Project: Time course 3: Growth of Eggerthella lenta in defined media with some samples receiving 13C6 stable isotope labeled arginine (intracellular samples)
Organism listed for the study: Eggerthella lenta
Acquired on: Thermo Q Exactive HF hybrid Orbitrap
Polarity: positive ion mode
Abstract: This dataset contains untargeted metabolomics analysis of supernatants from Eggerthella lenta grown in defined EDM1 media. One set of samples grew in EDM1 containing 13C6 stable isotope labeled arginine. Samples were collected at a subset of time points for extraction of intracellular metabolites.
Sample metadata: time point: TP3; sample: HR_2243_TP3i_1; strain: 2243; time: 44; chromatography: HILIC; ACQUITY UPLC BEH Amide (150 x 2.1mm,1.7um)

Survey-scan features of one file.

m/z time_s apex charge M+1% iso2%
103.9557 84 2.7e6 - - -
98.5122 84 1.8e6 - - -
158.0272 85 7.7e6 - - -
113.9639 85 4.3e6 - - -
198.1492 85 1.1e6 - - -
216.1597 85 9.1e5 1 16 -
98.5122 87 1.6e6 - - -
72.0809 87 1.2e6 - - -
118.0652 88 5.2e6 - - -
113.9638 88 4.5e6 - - -
96.0445 88 1.1e6 1 7 -
86.0601 88 1.4e6 - - -
158.0272 91 6.8e6 - - -
86.0601 91 1.8e6 1 4 -
187.1443 96 1.4e6 1 8 -
170.1177 96 5.2e6 1 9 -
188.1284 96 2.4e6 1 8 -
79.0213 96 1.2e6 - - -
142.1228 96 7.7e5 1 10 -
199.1887 98 1.7e6 - - -
298.3471 98 8.9e5 1 21 -
141.9588 98 3.9e7 - - -
195.1230 98 5.5e6 1 8 1
118.0653 98 5.0e6 - - -
113.9638 98 4.2e6 - - -
197.1732 98 4.2e6 1 7 -
223.9886 98 1.1e6 - - -
105.9539 98 9.8e5 - - -
72.0809 99 1.2e6 - - -
146.9805 99 8.9e6 - - -
304.3003 102 9.8e5 1 24 -
141.9588 103 3.7e7 - - -
146.9805 103 8.5e6 - - -
118.0653 103 4.6e6 - - -
113.9639 103 4.0e6 - - -
239.1493 103 1.6e6 1 9 -
123.0555 103 1.1e6 1 5 -
256.1759 103 7.8e5 1 13 -
256.3003 106 2.9e6 1 18 -
139.0505 106 1.8e6 1 6 -
121.0398 106 1.2e6 1 7 -
300.2022 106 1.1e6 1 14 -
141.9588 107 3.7e7 - - -
158.0273 107 7.2e6 - - -
72.9373 107 8.6e5 - - -
72.0809 109 1.1e6 - - -
113.9639 109 3.5e6 - - -
344.2283 109 7.7e5 1 15 -
141.9588 115 3.3e7 - - -
123.0999 115 5.8e6 1 4 -
100.0760 115 2.4e6 - - -
246.1526 117 3.0e6 1 12 -
118.0653 118 4.2e6 - - -
98.5121 118 1.2e6 - - -
72.0811 118 8.8e5 - - -
141.9588 120 3.1e7 - - -
158.0272 120 6.8e6 - - -
118.0653 120 4.3e6 - - -
113.9639 120 3.5e6 - - -
132.1021 120 3.4e6 - - -
194.1543 120 3.0e6 - - -
72.0809 121 1.1e6 - - -
98.5122 121 1.1e6 - - -
158.0272 123 6.5e6 - - -
103.9557 123 1.7e6 - - -
144.9823 123 1.6e7 - - -
158.9490 125 1.3e6 - - -
199.9756 125 4.3e6 1 3 12
299.9130 125 9.3e5 - - -
304.2850 127 2.1e6 1 19 -
158.0272 131 5.3e6 - - -
144.9824 133 1.5e7 - - -
146.9805 133 6.4e6 - - -
98.5122 133 1.1e6 - - -
158.0272 137 5.4e6 - - -
113.9638 138 3.0e6 - - -
98.5124 138 7.5e5 - - -
196.1699 141 3.2e7 - - -
141.9588 141 2.9e7 - - -
97.9689 141 6.1e6 - - -
158.0272 141 5.7e6 - - -
118.0653 141 4.3e6 - - -
113.9639 141 3.3e6 - - -
103.9557 141 1.3e6 1 3 -
72.0809 141 1.0e6 - - -
116.0708 141 8.3e5 - - -
332.3163 141 7.6e5 1 21 -
130.1593 147 5.1e6 1 8 -
304.2851 147 2.7e6 1 17 2
72.0809 150 1.0e6 - - -
113.9639 150 2.9e6 - - -
158.0273 151 5.8e6 - - -
98.5122 153 9.7e5 - - -
113.9639 154 2.7e6 - - -
61.0399 158 7.9e5 - - -
72.0809 159 9.3e5 - - -
97.9689 160 5.3e6 - - -
103.9557 160 1.3e6 - - -
61.0399 162 1.8e6 1 3 -
160.9646 162 8.1e5 - - -
113.9638 162 2.8e6 - - -
61.0399 164 1.2e6 - - -
113.9638 165 2.5e6 - - -
244.2638 165 1.6e6 1 15 -
98.5121 166 8.4e5 - - -
103.9557 168 1.2e6 - - -
72.0809 169 8.8e5 - - -
146.9805 169 5.0e6 - - -
132.1021 172 3.5e6 - - -
146.9806 172 4.8e6 - - -
72.0809 175 8.8e5 - - -
141.9588 175 2.3e7 - - -
144.9823 175 1.0e7 - - -
146.9805 175 4.6e6 - - -
118.0653 175 4.0e6 - - -
113.9639 175 2.7e6 - - -
329.3167 175 1.1e6 1 20 -
98.5121 175 9.1e5 - - -
113.9638 177 2.6e6 - - -
103.9557 178 1.0e6 - - -
103.9557 179 1.0e6 - - -
98.5122 179 9.4e5 - - -
158.0272 182 6.7e6 - - -
72.0809 182 8.7e5 - - -
118.0653 184 4.1e6 - - -
132.1021 184 3.3e6 - - -
113.9639 184 2.6e6 - - -
72.0809 189 9.4e5 - - -
98.5121 189 7.9e5 - - -
301.2853 190 2.9e6 1 19 2
158.0272 191 4.7e6 - - -
72.0809 191 7.9e5 - - -
138.0915 193 1.8e7 1 8 -
113.9638 194 2.7e6 - - -
141.9588 194 2.4e7 - - -
158.0272 194 5.7e6 - - -
97.9689 194 5.2e6 - - -
116.0707 194 8.6e5 - - -
72.0809 198 8.6e5 - - -
98.5121 198 8.6e5 - - -
113.9638 200 2.6e6 - - -
72.0809 202 8.5e5 - - -
141.9588 204 2.0e7 - - -
102.1279 204 1.2e6 - - -
102.1278 206 1.1e6 1 7 -
98.5121 207 8.2e5 - - -
72.0809 209 9.0e5 - - -
141.9588 209 2.1e7 - - -
158.0272 209 5.7e6 - - -
113.9638 209 2.5e6 - - -
103.9557 209 8.2e5 - - -
118.0653 210 4.1e6 - - -
158.0272 212 5.5e6 - - -
72.0809 212 8.5e5 - - -
158.0271 215 5.5e6 - - -
118.0652 215 3.8e6 - - -
132.1021 215 3.1e6 - - -
113.9638 218 2.4e6 - - -
98.5121 218 7.8e5 - - -
158.0272 220 5.7e6 - - -
118.0653 224 4.1e6 - - -
113.9638 224 2.4e6 - - -
72.0809 227 8.9e5 - - -
118.1227 229 7.9e6 1 7 -
113.9638 234 2.6e6 - - -
141.9588 236 2.1e7 - - -
144.9823 236 7.5e6 - - -
158.1178 236 2.2e6 - - -
158.0272 238 6.2e6 - - -
118.0652 238 4.2e6 - - -
113.9638 238 2.4e6 - - -
72.0809 238 8.7e5 - - -
132.1021 240 3.0e6 - - -
158.0272 241 5.8e6 - - -
72.0809 241 9.5e5 - - -
100.0758 241 2.8e6 - - -
98.5121 242 7.6e5 - - -
158.0272 250 6.1e6 - - -
141.9588 253 2.3e7 - - -
113.9639 253 2.6e6 - - -
216.9060 253 9.8e5 1 5 95
331.2055 254 3.5e6 1 18 5
69.0449 258 7.8e5 1 5 -
130.0865 259 8.4e5 1 7 -
141.9588 260 2.8e7 - - -
144.9824 260 5.7e6 - - -
113.9639 260 3.1e6 - - -
113.9638 262 2.9e6 - - -
72.0809 262 8.0e5 - - -
141.9588 267 3.1e7 - - -
97.9689 267 6.8e6 - - -
158.0272 267 6.4e6 - - -
144.9823 267 5.9e6 - - -
118.0653 267 4.3e6 1 1 -
72.9372 267 8.1e5 - - -
98.5121 267 7.5e5 - - -
87.0918 267 9.8e5 - - -
98.5121 270 8.3e5 - - -
141.9588 272 3.1e7 - - -
98.5122 275 9.1e5 - - -
317.1898 276 7.8e5 - - -
72.0809 279 8.4e5 - - -
72.0809 282 8.3e5 - - -
97.9689 282 6.9e6 - - -
118.0653 282 4.0e6 - - -
118.1228 283 5.9e6 1 6 -
141.9588 288 3.3e7 - - -
97.9689 288 7.0e6 1 2 1
118.0653 288 4.4e6 - - -
287.8892 288 4.3e6 - - -
113.9639 288 3.9e6 1 2 -
328.9158 288 2.0e6 1 10 -
140.9619 288 1.2e6 - - -
87.0918 288 1.1e6 - - -
116.0708 288 8.9e5 - - -
72.9372 288 8.3e5 - - -
158.0272 289 6.5e6 - - -
158.0272 293 6.3e6 - - -
98.5121 297 1.8e6 - - -
100.1122 298 1.2e7 1 7 -
141.9588 298 2.9e7 - - -
144.9823 298 5.0e6 - - -
118.0653 298 4.1e6 - - -
113.9638 298 3.4e6 - - -
98.5122 299 1.7e6 - - -
171.1494 299 8.8e5 1 11 -
106.0686 302 3.8e6 1 3 4
110.0202 302 1.0e6 - - -
89.0421 303 5.0e6 1 4 4
118.0653 303 4.2e6 - - -
138.9955 303 2.3e6 - - -
141.9588 304 2.6e7 - - -
144.9823 304 4.7e6 - - -
132.1021 304 3.5e6 - - -
98.5121 304 2.1e6 - - -
116.0708 304 1.2e6 - - -
72.0809 304 8.9e5 - - -
158.0272 304 6.8e6 - - -
113.9639 304 3.3e6 - - -
124.0871 304 1.0e6 - - -
106.0687 305 1.2e6 - - -
104.1071 307 1.4e6 1 6 -
110.0202 307 8.6e5 - - -
141.9588 308 2.3e7 - - -
146.1177 308 1.1e6 1 8 -
98.5121 310 1.8e6 - - -
302.1965 311 1.0e6 1 15 -
85.0761 312 2.0e6 1 4 -
110.0201 312 7.7e5 - - -
72.0809 314 1.1e6 - - -
116.0707 314 1.1e6 - - -
158.1542 314 1.0e6 1 9 -
158.0272 315 7.2e6 - - -
113.9638 315 2.6e6 - - -
113.9638 317 2.4e6 - - -
116.0707 317 1.2e6 - - -
98.5121 320 1.6e6 - - -
118.0652 321 4.3e6 - - -
124.0871 321 9.5e5 - - -
72.0809 321 8.1e5 - - -
132.1021 322 3.2e6 - - -
202.1804 324 3.3e6 1 12 -
98.5121 326 1.4e6 - - -
228.1054 330 1.4e6 1 9 5
144.9823 333 2.8e6 - - -
72.0809 336 8.2e5 - - -
98.5121 337 1.0e6 - - -
88.0758 338 2.2e6 1 4 -
135.1144 339 7.0e6 - - -
72.0809 339 9.3e5 - - -
113.9638 340 1.4e6 - - -
88.0758 340 1.4e6 1 7 -
132.1021 340 3.5e6 - - -
185.1651 342 1.3e6 1 10 -
222.1161 346 2.5e6 1 10 4
113.9638 346 1.1e6 - - -
97.9690 348 1.6e6 - - -
275.1426 351 1.3e6 - - -
87.0918 353 1.1e6 - - -
214.1018 357 1.2e6 1 11 -
118.0652 362 4.0e6 - - -
87.0918 362 1.1e6 - - -
132.1021 368 3.3e6 - - -
72.0809 368 8.6e5 - - -
120.0954 370 2.8e6 - - -
243.1833 370 1.2e6 2 27 -
60.0559 371 3.6e6 - - -
61.0592 371 3.5e6 - - -
60.0558 373 1.4e7 - - -
87.0918 373 1.1e6 - - -
76.0758 376 1.1e6 1 3 -
118.0652 376 4.1e6 - - -
287.2182 376 2.8e6 - - -
60.0559 376 1.4e6 - - -
158.0271 379 6.8e6 - - -
214.1016 379 1.1e6 1 11 -
87.0919 382 1.3e6 - - -
116.0707 384 1.1e6 - - -
118.0653 385 3.6e6 - - -
164.1283 386 1.5e6 1 7 -
214.0852 388 2.7e6 - - -
116.0707 389 9.6e5 - - -
254.2270 389 7.7e5 - - -
72.0809 391 8.3e5 - - -
150.1127 391 7.7e5 1 5 -
158.0271 397 6.0e6 - - -
214.0802 400 1.1e6 - - -
87.0918 400 1.7e6 1 6 -
118.0653 403 3.5e6 - - -
72.0809 405 8.3e5 - - -
188.0708 407 6.1e6 1 12 -
166.0863 409 7.9e7 1 12 -
120.0808 409 2.6e7 1 0 -
241.9982 409 5.2e6 1 11 12
121.0842 409 2.2e6 1 4 -
100.0758 409 1.5e6 - - -
87.0918 409 1.3e6 - - -
103.0543 410 1.3e6 1 11 -
122.9246 411 1.4e7 1 1 15
252.0458 411 7.3e6 1 11 9
206.8861 411 2.4e6 1 3 22
290.8475 412 1.9e6 1 4 28
208.0140 415 1.1e6 1 6 17
132.1020 417 2.1e8 1 9 -
87.0999 417 3.1e6 1 3 -
133.0993 417 9.3e5 1 7 -
106.0864 418 3.7e6 1 3 -
72.0809 419 8.2e5 - - -
118.0652 420 3.3e6 - - -
158.0272 420 5.5e6 - - -
100.0758 420 1.6e6 - - -
72.0809 423 7.8e5 - - -
132.1020 428 6.8e7 1 10 -
69.0700 428 8.9e5 1 5 -
120.1035 429 1.1e7 - - -
158.0272 429 5.0e6 - - -
115.0867 429 2.3e6 1 5 -
72.0809 430 7.9e5 - - -
115.0868 432 9.1e5 - - -
118.0654 434 2.5e6 - - -
209.1707 437 1.5e6 1 2 -
150.0585 441 2.8e7 1 6 4
133.0320 441 5.4e6 1 7 4
104.0530 441 1.8e6 1 4 5
100.0759 442 1.2e6 - - -
123.0555 442 1.2e6 1 7 -
162.1141 443 1.4e7 1 2 -
158.0272 449 4.5e6 - - -
72.0809 449 7.8e5 - - -
158.0271 451 4.3e6 - - -
146.0925 453 1.1e6 1 5 -
72.0809 458 2.4e6 - - -
70.0652 458 2.3e6 - - -
90.9767 461 2.3e6 - - -
226.9517 461 3.2e6 1 3 1
90.9768 461 1.9e6 - - -
236.0718 461 1.4e6 1 9 4
158.9643 461 8.3e5 - - -
116.0706 462 1.8e8 1 0 -
118.0863 462 3.6e7 1 0 -
117.0740 462 1.0e7 1 2 1
72.0809 462 9.7e6 1 4 1
70.0653 462 6.7e6 1 5 -
160.0347 462 6.0e6 1 5 -
158.0272 462 5.2e6 - - -
162.0503 462 3.3e6 1 6 -
119.0897 462 2.2e6 1 2 76
158.0926 462 1.5e6 1 6 -
228.0222 462 1.3e6 1 6 -
72.0809 464 7.5e6 - - -
70.0653 464 5.7e6 - - -
118.0654 464 3.2e6 - - -
115.0869 464 8.9e5 - - -
158.0272 467 6.7e6 - - -
158.0271 470 6.2e6 - - -
122.0813 471 9.4e6 1 4 -
118.0864 477 3.8e6 - - -
152.0708 479 2.2e6 1 8 -
90.0551 482 8.1e5 1 9 -
158.0271 484 6.5e6 - - -
72.0809 484 1.1e6 - - -
214.0850 487 2.1e6 - - -
158.0271 489 6.4e6 - - -
72.0809 491 9.2e5 - - -
120.0657 492 7.0e7 1 5 1
118.0654 492 3.5e6 - - -
214.0994 492 1.1e6 - - -
120.0656 493 7.3e7 1 5 1
102.0551 493 1.1e7 1 5 -
74.0602 493 7.1e6 1 4 -
142.0477 493 2.3e6 - - -
72.0809 494 1.1e6 - - -
157.1702 497 4.1e6 1 10 -
180.1246 500 4.6e6 1 3 -
77.0389 503 7.7e5 1 5 -
158.0272 505 7.4e6 - - -
118.0653 505 3.8e6 - - -
214.0851 505 2.8e6 - - -
100.0758 505 2.1e6 - - -
77.0389 508 7.7e5 1 7 -
